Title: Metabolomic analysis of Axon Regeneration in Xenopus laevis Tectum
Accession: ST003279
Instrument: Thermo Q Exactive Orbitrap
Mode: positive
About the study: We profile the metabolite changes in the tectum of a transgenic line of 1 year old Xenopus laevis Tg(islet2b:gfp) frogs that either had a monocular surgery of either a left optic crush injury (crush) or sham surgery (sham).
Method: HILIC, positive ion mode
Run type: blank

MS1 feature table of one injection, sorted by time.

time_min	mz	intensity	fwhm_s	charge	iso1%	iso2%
1.98	268.2104	1.0e5	6	-	-	-
1.98	348.3243	1.0e5	7	1	25	-
1.98	472.3609	1.0e5	6	1	33	-
1.98	258.2778	9.9e4	7	1	18	-
1.98	336.2726	9.0e4	7	-	-	-
1.98	285.3266	8.8e4	7	1	21	-
1.98	428.3348	8.6e4	6	1	19	-
1.98	320.2931	8.1e4	7	-	-	-
1.98	462.2957	7.9e4	6	1	33	19
1.98	516.3869	7.7e4	6	-	-	-
1.98	278.2313	7.6e4	6	-	-	-
1.98	387.0851	7.1e4	6	-	-	-
1.98	101.1073	6.9e4	7	-	-	-
1.98	277.0763	6.7e4	7	-	-	-
1.98	400.3038	6.7e4	7	-	-	-
1.98	350.1649	6.2e4	7	-	-	-
1.98	82.0528	5.9e4	4	-	-	-
1.98	326.2519	5.9e4	6	-	-	-
1.98	434.2647	5.7e4	7	-	-	-
1.98	90.0915	5.5e4	4	-	-	-
1.98	94.0652	5.3e4	6	-	-	-
1.98	378.1961	5.2e4	6	-	-	-
1.98	445.3329	5.2e4	6	-	-	-
1.98	183.1614	5.2e4	6	-	-	-
1.98	322.1335	5.2e4	7	-	-	-
1.98	480.2876	5.1e4	6	-	-	-
1.98	280.1894	4.9e4	7	-	-	-
1.98	719.3497	4.8e4	7	-	-	-
1.98	347.1289	4.7e4	6	-	-	-
2.00	256.1741	3.3e5	14	1	10	-
2.00	228.2675	2.9e5	9	1	16	-
2.00	212.1482	1.7e5	7	1	7	-
2.00	284.3220	1.5e5	6	-	-	-
2.00	132.0027	1.3e5	8	-	-	-
2.00	87.0919	1.2e5	5	-	-	-
2.00	342.3349	1.2e5	8	1	22	-
2.00	372.2572	1.2e5	6	-	-	-
2.00	114.1275	1.2e5	9	-	-	-
2.00	250.2000	1.1e5	7	-	-	-
2.00	409.1813	9.8e4	9	-	-	-
2.00	631.2978	8.3e4	8	1	32	34
2.00	553.3110	8.2e4	9	1	31	-
2.00	597.3369	7.8e4	9	1	43	-
2.00	587.2718	7.6e4	9	-	-	-
2.00	416.2832	7.6e4	6	-	-	-
2.00	641.3629	6.9e4	9	-	-	-
2.00	81.9881	6.0e4	7	-	-	-
2.00	509.2850	5.7e4	9	-	-	-
2.00	449.2850	5.6e4	7	1	24	-
2.00	675.3240	5.6e4	6	-	-	-
2.00	543.2457	5.4e4	6	-	-	-
2.00	685.3891	4.7e4	6	-	-	-
2.00	495.0879	4.7e4	7	-	-	-
2.00	91.0542	4.5e4	7	-	-	-
2.00	108.0806	4.2e4	6	-	-	-
2.02	118.1224	4.5e5	9	-	-	-
2.02	282.3141	4.5e5	9	1	18	-
2.02	217.1036	4.4e5	8	1	8	-
2.02	118.0860	3.8e5	8	-	-	-
2.02	203.1745	3.8e5	8	1	8	-
2.02	132.1014	3.4e5	8	-	-	-
2.02	273.1658	3.1e5	9	-	-	-
2.02	261.1295	2.9e5	9	-	-	-
2.02	130.1585	2.8e5	9	1	8	-
2.02	337.1446	2.4e5	7	1	18	-
2.02	155.1438	2.4e5	9	-	-	-
2.02	116.1067	2.3e5	8	-	-	-
2.02	195.1218	2.1e5	6	-	-	-
2.02	144.9815	1.9e5	8	-	-	-
2.02	119.1176	1.8e5	8	-	-	-
2.02	208.1170	1.7e5	9	-	-	-
2.02	160.1325	1.5e5	8	-	-	-
2.02	251.1840	1.5e5	7	-	-	-
2.02	215.1244	1.4e5	8	-	-	-
2.02	127.1225	1.3e5	9	-	-	-
2.02	195.1483	1.2e5	9	-	-	-
2.02	365.1553	1.2e5	9	-	-	-
2.02	270.2778	1.2e5	9	-	-	-
2.02	153.1379	1.2e5	9	-	-	-
2.02	321.1293	1.1e5	8	-	-	-
2.02	312.2880	1.1e5	7	-	-	-
2.02	321.2196	9.4e4	7	-	-	-
2.02	296.2931	9.0e4	8	-	-	-
2.02	155.1171	8.6e4	9	-	-	-
2.02	129.1382	8.5e4	9	-	-	-
2.02	277.1035	8.4e4	9	-	-	-
2.02	233.0774	7.8e4	8	-	-	-
2.02	148.0961	7.6e4	9	-	-	-
2.02	146.9796	7.6e4	8	-	-	-
2.02	173.0777	7.6e4	8	-	-	-
2.02	158.1532	7.5e4	9	-	-	-
2.02	150.1271	7.4e4	8	-	-	-
2.02	285.3278	7.3e4	7	1	26	-
2.02	255.1554	7.3e4	6	-	-	-
2.02	222.1689	7.0e4	9	-	-	-
2.02	284.3402	6.7e4	7	-	-	-
2.02	122.0961	6.0e4	9	-	-	-
2.02	301.0736	5.7e4	10	-	-	-
2.02	172.1687	5.5e4	9	-	-	-
2.02	202.1792	5.2e4	9	-	-	-
2.02	155.1535	5.1e4	9	-	-	-
2.02	368.3503	5.0e4	8	-	-	-
2.02	233.1736	4.9e4	7	-	-	-
2.02	174.1481	4.9e4	7	-	-	-
2.02	136.1115	4.9e4	6	-	-	-
2.02	302.2828	4.6e4	9	-	-	-
2.02	140.0676	4.4e4	8	-	-	-
2.02	193.1804	4.3e4	9	-	-	-
2.02	252.1428	4.2e4	9	-	-	-
2.02	291.2147	4.2e4	9	-	-	-
2.08	90.9768	1.7e5	4	-	-	-
2.08	104.9922	1.1e5	4	-	-	-
2.08	121.9740	7.2e4	9	-	-	-
2.08	172.9789	6.0e4	8	-	-	-
2.08	340.3192	5.5e4	8	-	-	-
2.15	81.0450	2.9e5	4	-	-	-
2.15	69.0451	2.7e5	3	-	-	-
2.15	79.9900	1.7e5	4	-	-	-
2.15	101.1073	1.1e5	7	-	-	-
2.15	94.0652	1.1e5	6	-	-	-
2.15	105.1039	7.3e4	7	-	-	-
2.15	82.0528	6.1e4	6	-	-	-
2.15	102.0550	6.0e4	4	-	-	-
2.15	97.0397	5.2e4	7	-	-	-
2.15	75.0938	4.4e4	4	-	-	-
2.15	106.0456	4.3e4	6	-	-	-
2.18	285.3285	4.2e4	6	-	-	-
2.20	118.0859	4.2e5	4	-	-	-
2.20	132.1013	4.1e5	7	1	8	-
2.20	217.1036	4.0e5	9	-	-	-
2.20	203.1744	3.7e5	12	-	-	-
2.20	195.1217	3.2e5	4	-	-	-
2.20	240.1793	2.8e5	7	-	-	-
2.20	155.1437	2.6e5	7	-	-	-
2.20	116.1067	2.5e5	9	-	-	-
2.20	251.1840	2.2e5	4	-	-	-
2.20	239.1476	2.2e5	4	-	-	-
2.20	90.9768	2.1e5	4	-	-	-
2.20	119.1176	1.9e5	4	-	-	-
2.20	144.9814	1.8e5	9	-	-	-
2.20	104.9921	1.7e5	6	-	-	-
2.20	127.1225	1.6e5	9	-	-	-
2.20	208.1169	1.6e5	4	-	-	-
2.20	291.2147	1.3e5	6	-	-	-
2.20	215.1243	1.3e5	4	-	-	-
2.20	153.1379	1.3e5	12	-	-	-
2.20	283.1736	1.1e5	4	-	-	-
2.20	129.1381	1.0e5	9	-	-	-
2.20	155.1171	9.2e4	9	-	-	-
2.20	148.0960	8.2e4	4	-	-	-
2.20	277.0763	8.2e4	6	-	-	-
2.20	277.1035	7.6e4	12	-	-	-
2.20	233.1735	7.5e4	6	-	-	-
2.20	233.0773	7.4e4	4	-	-	-
2.20	146.9796	6.7e4	9	-	-	-
2.20	173.0776	6.6e4	6	-	-	-
2.20	150.1270	6.5e4	12	-	-	-
2.20	228.2311	6.1e4	12	-	-	-
2.20	136.1114	5.7e4	8	-	-	-
2.20	462.2954	4.3e4	7	-	-	-
2.24	147.1202	1.6e5	9	-	-	-
2.24	342.3348	1.5e5	9	-	-	-
2.24	160.1324	1.4e5	9	-	-	-
2.24	597.3366	1.3e5	8	-	-	-
2.24	553.3107	1.2e5	11	-	-	-
2.24	631.2974	1.1e5	7	-	-	-
2.24	296.2931	1.0e5	9	1	20	-
2.24	641.3627	1.0e5	11	-	-	-
2.24	587.2717	9.7e4	11	1	31	-
2.24	675.3235	8.7e4	8	1	35	-
2.24	368.3502	6.2e4	9	-	-	-
2.24	497.2330	6.1e4	8	-	-	-
2.24	193.1803	6.1e4	7	-	-	-
2.24	719.3497	5.6e4	12	1	46	-
2.24	340.3192	5.2e4	9	-	-	-
2.24	172.1687	5.0e4	9	-	-	-
2.24	254.2828	4.6e4	7	-	-	-
2.24	80.9481	4.6e4	10	-	-	-
2.29	102.1277	4.4e5	11	-	-	-
2.29	95.0605	3.1e5	3	-	-	-
2.29	103.0947	3.0e5	3	-	-	-
2.29	123.0787	2.6e5	3	-	-	-
2.29	240.1793	2.4e5	4	-	-	-
2.29	97.0761	2.2e5	3	-	-	-
2.29	104.1051	1.9e5	5	-	-	-
2.29	314.3036	1.4e5	10	-	-	-
2.29	101.1074	1.3e5	3	-	-	-
2.29	114.1275	1.3e5	11	-	-	-
2.29	94.0652	1.3e5	3	-	-	-
2.29	104.1088	1.3e5	5	-	-	-
2.29	296.2417	1.1e5	4	-	-	-
2.29	312.2879	1.0e5	13	-	-	-
2.29	106.0650	8.0e4	3	-	-	-
2.29	108.0806	7.9e4	3	-	-	-
2.29	89.1156	7.7e4	3	-	-	-
2.29	90.0915	6.8e4	3	-	-	-
2.29	428.3350	4.9e4	4	-	-	-
2.29	330.3136	4.8e4	9	-	-	-
2.30	87.0919	3.4e5	3	-	-	-
2.30	79.9900	3.0e5	3	-	-	-
2.30	81.0450	2.3e5	4	-	-	-
2.30	69.0452	2.1e5	3	-	-	-
2.30	115.1228	1.2e5	3	-	-	-
2.30	250.2001	7.8e4	7	-	-	-
2.30	516.3870	7.6e4	7	-	-	-
2.30	378.1962	7.6e4	4	-	-	-
2.30	460.3095	6.8e4	5	-	-	-
2.30	571.2983	5.8e4	3	-	-	-
2.30	434.2646	5.1e4	4	-	-	-
2.30	462.2958	4.8e4	4	-	-	-
2.30	615.3242	4.6e4	3	-	-	-
2.30	560.4130	4.4e4	7	-	-	-
2.36	118.1223	4.8e5	3	-	-	-
2.36	203.1744	4.6e5	3	1	9	-
2.36	123.0787	3.5e5	3	1	6	-
2.36	118.0860	3.3e5	3	-	-	-
2.36	132.1014	3.3e5	3	1	9	12
2.36	217.1036	3.2e5	3	-	-	-
2.36	240.1793	3.1e5	3	1	13	-
2.36	111.0915	3.1e5	3	-	-	-
2.36	103.0947	2.9e5	4	-	-	-
2.36	130.1585	2.8e5	4	-	-	-
2.36	97.0761	2.8e5	3	-	-	-
2.36	261.1295	2.7e5	3	1	13	-
2.36	346.3086	2.6e5	3	1	20	-
2.36	273.1658	2.5e5	3	1	13	-
2.36	337.1445	2.4e5	3	1	18	-
2.36	155.1437	2.4e5	3	-	-	-
2.36	328.2312	2.3e5	3	1	17	-
2.36	228.2675	2.2e5	4	1	18	-
2.36	313.3196	2.0e5	3	1	19	-
2.36	116.1067	2.0e5	3	-	-	-
2.36	285.2886	1.9e5	3	1	15	-
2.36	326.3764	1.9e5	4	-	-	-
2.36	144.9815	1.8e5	3	-	-	-
2.36	314.3036	1.8e5	3	1	21	-
2.36	277.1126	1.8e5	4	1	19	-
2.36	208.1169	1.7e5	3	-	-	-
2.36	212.1482	1.7e5	3	1	11	-
2.36	195.1483	1.6e5	3	-	-	-
2.36	299.3043	1.5e5	3	1	19	-
2.36	84.0640	1.5e5	3	-	-	-
2.36	119.1176	1.5e5	3	-	-	-
2.36	342.3348	1.5e5	3	-	-	-
2.36	365.1553	1.5e5	3	1	15	-
2.36	114.1275	1.4e5	3	-	-	-
2.36	94.0652	1.4e5	5	-	-	-
2.36	318.2775	1.4e5	3	-	-	-
2.36	296.2416	1.4e5	3	-	-	-
2.36	160.1324	1.4e5	3	-	-	-
2.36	82.0528	1.4e5	4	-	-	-
2.36	250.2000	1.4e5	3	1	19	-
2.36	270.2778	1.4e5	3	1	16	18
2.36	101.1073	1.3e5	3	-	-	-
2.36	312.2880	1.3e5	3	-	-	-
2.36	597.3368	1.3e5	3	1	32	-
2.36	127.1225	1.3e5	4	-	-	-
2.36	320.2876	1.3e5	4	1	26	-
2.36	271.2730	1.2e5	4	1	21	-
2.36	90.9768	1.2e5	3	-	-	-
2.36	153.1379	1.1e5	3	-	-	-
2.36	409.1813	1.1e5	3	-	-	-
2.36	553.3107	1.1e5	3	1	33	-
2.36	215.1243	1.1e5	3	-	-	-
2.36	321.1293	1.1e5	3	-	-	-
2.36	493.3109	1.1e5	3	1	27	-
2.36	296.2931	1.1e5	3	-	-	-
2.36	222.1689	1.1e5	3	-	-	-
2.36	106.0456	1.1e5	3	-	-	-
2.36	89.1156	1.1e5	5	-	-	-
2.36	102.0549	1.1e5	4	-	-	-
2.36	129.1381	9.9e4	3	-	-	-
2.36	155.1171	9.8e4	3	-	-	-
2.36	319.2939	9.7e4	3	-	-	-
2.36	631.2977	9.6e4	3	1	24	37
2.36	105.1039	9.5e4	4	-	-	-
2.36	378.1961	9.5e4	3	1	24	-
2.36	242.2830	9.2e4	4	-	-	-
2.36	313.1969	9.1e4	4	-	-	-
2.36	641.3629	9.1e4	3	1	35	-
2.36	277.1035	8.8e4	3	-	-	-
2.36	97.0397	8.8e4	4	-	-	-
2.36	108.0806	8.6e4	4	-	-	-
2.36	336.2725	8.3e4	3	-	-	-
2.36	90.0915	8.2e4	3	-	-	-
2.36	258.2778	8.2e4	3	-	-	-
2.36	587.2718	8.2e4	3	1	34	40
2.36	453.2073	8.2e4	3	-	-	-
2.36	106.0650	8.1e4	4	-	-	-
2.36	371.0904	8.1e4	3	1	27	-
2.36	158.1532	7.8e4	4	-	-	-
2.36	675.3236	7.8e4	3	-	-	-
2.36	91.0542	7.6e4	3	-	-	-
2.36	348.3242	7.6e4	4	1	27	-
2.36	81.9881	7.5e4	5	-	-	-
2.36	114.1104	7.5e4	3	-	-	-
2.36	122.0961	7.4e4	4	-	-	-
2.36	368.3503	7.3e4	3	-	-	-
2.36	146.9796	7.1e4	3	-	-	-
2.36	88.0759	7.1e4	4	-	-	-
2.36	148.0961	7.0e4	3	-	-	-
2.36	255.1553	6.9e4	3	-	-	-
2.36	509.2850	6.9e4	3	-	-	-
2.36	150.1270	6.8e4	3	-	-	-
2.36	543.2458	6.7e4	3	1	30	-
2.36	268.2104	6.6e4	4	-	-	-
2.36	449.2849	6.5e4	3	-	-	-
2.36	685.3889	6.5e4	3	-	-	-
2.36	193.1327	6.5e4	3	-	-	-
2.36	321.2195	6.3e4	3	-	-	-
2.36	330.3136	6.2e4	3	-	-	-
2.36	234.2034	6.2e4	4	-	-	-
2.36	270.3140	6.1e4	4	-	-	-
2.36	106.0862	6.1e4	25	-	-	-
2.36	183.1614	6.1e4	4	-	-	-
2.36	350.1649	5.9e4	3	-	-	-
2.36	387.0851	5.9e4	3	-	-	-
2.36	320.2931	5.8e4	3	-	-	-
2.36	75.0938	5.8e4	4	-	-	-
2.36	228.2311	5.5e4	3	-	-	-
2.36	144.1376	5.4e4	4	-	-	-
2.36	428.3348	5.4e4	3	-	-	-
2.36	302.2828	5.4e4	3	-	-	-
2.36	729.4149	5.4e4	3	-	-	-
2.36	462.2957	5.3e4	3	-	-	-
2.36	497.2332	5.3e4	3	-	-	-
2.36	483.2459	5.2e4	3	-	-	-
2.36	400.3038	5.2e4	3	-	-	-
2.36	278.2313	5.1e4	3	-	-	-
2.36	173.0776	5.1e4	3	-	-	-
2.36	205.1901	5.1e4	3	-	-	-
2.36	136.1115	5.0e4	3	-	-	-
2.36	188.1636	4.9e4	3	-	-	-
2.36	159.1121	4.8e4	4	-	-	-
2.36	316.3193	4.8e4	3	-	-	-
2.36	322.1335	4.8e4	3	-	-	-
2.36	763.3756	4.8e4	3	-	-	-
2.36	172.1687	4.6e4	3	-	-	-
2.36	499.2196	4.6e4	3	-	-	-
2.36	719.3499	4.6e4	3	-	-	-
2.36	206.1013	4.5e4	3	-	-	-
2.36	156.0414	4.5e4	3	-	-	-
2.36	230.2466	4.5e4	3	-	-	-
2.36	334.2853	4.4e4	3	-	-	-
2.36	85.0763	4.4e4	4	-	-	-
2.36	138.0656	4.3e4	4	-	-	-
2.37	141.1380	3.7e5	4	-	-	-
2.37	195.1218	1.6e5	3	-	-	-
2.37	132.0027	1.5e5	3	-	-	-
2.37	251.1840	1.2e5	3	-	-	-
2.37	121.9740	9.9e4	3	-	-	-
2.37	472.3609	8.6e4	4	1	37	-
2.37	172.9789	6.5e4	3	-	-	-
2.37	233.0774	6.5e4	3	-	-	-
2.37	340.3192	5.7e4	3	-	-	-
2.37	374.3397	5.6e4	4	-	-	-
2.37	414.3343	5.3e4	3	-	-	-
2.37	193.1803	4.8e4	3	-	-	-
2.37	174.1480	4.7e4	3	-	-	-
2.37	240.9658	4.5e4	4	-	-	-
2.37	272.2932	4.4e4	3	-	-	-
2.37	571.2978	4.3e4	4	-	-	-
2.43	88.1122	4.2e5	3	-	-	-
2.43	87.1000	1.5e5	3	-	-	-
2.43	104.1083	5.9e4	4	-	-	-
2.46	87.0919	8.1e4	5	-	-	-
2.50	173.0776	9.0e4	10	-	-	-
2.54	346.3085	4.7e5	7	1	26	-
2.54	130.1585	4.6e5	7	1	7	-
2.54	273.1658	4.3e5	7	1	13	-
2.54	620.4337	4.2e5	7	1	39	8
2.54	132.1014	4.2e5	7	-	-	-
2.54	337.1445	4.1e5	7	1	22	-
2.54	228.2674	4.0e5	7	1	12	-
2.54	261.1295	3.9e5	7	1	13	-
2.54	476.3041	3.9e5	7	1	21	-
2.54	182.1895	3.8e5	4	1	9	-
2.54	313.3195	3.7e5	5	1	21	-
2.54	488.3556	3.7e5	7	1	32	-
2.54	285.2886	3.6e5	5	1	18	-
2.54	326.3764	3.5e5	5	1	27	-
2.54	349.1814	3.3e5	7	1	14	-
2.54	566.3426	3.3e5	8	1	31	31
2.54	314.3035	3.3e5	7	1	20	-
2.54	610.3685	3.2e5	7	1	27	30
2.54	87.0919	3.2e5	4	-	-	-
2.54	308.2415	3.1e5	5	1	16	-
2.54	277.1126	3.1e5	5	1	15	-
2.54	208.1169	3.1e5	4	1	10	-
2.54	116.1067	3.1e5	5	-	-	-
2.54	196.2050	3.1e5	9	1	15	-
2.54	212.1481	3.0e5	7	-	-	-
2.54	97.0761	2.9e5	5	-	-	-
2.54	296.2416	2.8e5	4	1	15	-
2.54	664.4597	2.8e5	7	1	35	-
2.54	271.2730	2.8e5	7	1	18	-
2.54	195.1482	2.7e5	5	1	11	-
2.54	522.3166	2.6e5	7	1	29	26
2.54	299.3042	2.5e5	7	1	24	-
2.54	195.1217	2.5e5	7	-	-	-
